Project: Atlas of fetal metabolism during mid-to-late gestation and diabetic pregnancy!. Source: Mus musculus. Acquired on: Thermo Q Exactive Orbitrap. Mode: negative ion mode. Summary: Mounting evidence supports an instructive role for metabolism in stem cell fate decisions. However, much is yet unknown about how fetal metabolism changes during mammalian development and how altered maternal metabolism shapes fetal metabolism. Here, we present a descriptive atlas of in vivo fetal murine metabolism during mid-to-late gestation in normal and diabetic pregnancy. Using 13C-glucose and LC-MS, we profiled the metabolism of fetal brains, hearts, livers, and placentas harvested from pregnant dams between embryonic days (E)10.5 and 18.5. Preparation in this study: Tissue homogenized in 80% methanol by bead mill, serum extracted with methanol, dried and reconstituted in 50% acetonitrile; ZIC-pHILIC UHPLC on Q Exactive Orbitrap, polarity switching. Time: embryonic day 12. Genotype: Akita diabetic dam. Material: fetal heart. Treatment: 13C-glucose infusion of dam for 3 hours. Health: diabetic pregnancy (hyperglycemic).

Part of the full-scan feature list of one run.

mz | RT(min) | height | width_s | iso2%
168.0571 | 10.95 | 1.1e4 | 130 | -
230.9902 | 10.95 | 1.0e4 | 14 | -
194.9450 | 10.95 | 1.0e4 | 194 | -
260.8915 | 10.95 | 8.0e3 | 45 | -
346.8439 | 10.95 | 7.2e3 | 76 | -
94.9689 | 10.95 | 6.8e3 | 52 | -
250.0360 | 11.00 | 1.3e5 | 446 | -
183.0032 | 11.00 | 1.2e5 | 18 | -
139.0135 | 11.00 | 1.1e5 | 21 | -
172.9567 | 11.00 | 1.0e5 | 259 | -
106.9422 | 11.00 | 4.5e4 | 17 | -
128.0703 | 11.00 | 1.6e4 | 45 | -
209.0894 | 11.00 | 1.5e4 | 439 | -
310.8769 | 11.00 | 1.4e4 | 99 | -
249.1442 | 11.00 | 1.4e4 | 18 | -
154.9459 | 11.00 | 1.3e4 | 211 | -
178.0710 | 11.00 | 7.8e3 | 31 | -
224.9147 | 11.06 | 5.6e4 | 103 | -
307.9944 | 11.06 | 2.1e4 | 103 | -
165.9420 | 11.06 | 1.9e4 | 439 | -
189.1235 | 11.06 | 1.6e4 | 21 | -
216.9274 | 11.06 | 1.3e4 | 130 | -
167.9429 | 11.06 | 1.2e4 | 136 | -
266.0375 | 11.06 | 1.1e4 | 103 | -
95.0236 | 11.06 | 1.1e4 | 72 | -
224.9469 | 11.06 | 7.6e3 | 86 | -
111.0437 | 11.06 | 7.1e3 | 31 | -
304.0601 | 11.12 | 7.5e4 | 17 | -
158.9427 | 11.12 | 6.6e4 | 110 | -
308.0567 | 11.12 | 5.0e4 | 372 | -
304.0778 | 11.12 | 4.6e4 | 21 | -
377.9819 | 11.12 | 2.4e4 | 100 | -
326.0594 | 11.12 | 1.6e4 | 14 | -
326.0416 | 11.12 | 1.6e4 | 14 | -
240.8889 | 11.12 | 1.2e4 | 89 | -
371.9645 | 11.12 | 1.1e4 | 96 | -
330.0385 | 11.12 | 9.7e3 | 82 | -
196.9275 | 11.12 | 8.3e3 | 48 | -
370.0190 | 11.12 | 7.9e3 | 24 | -
211.1062 | 11.12 | 7.7e3 | 21 | -
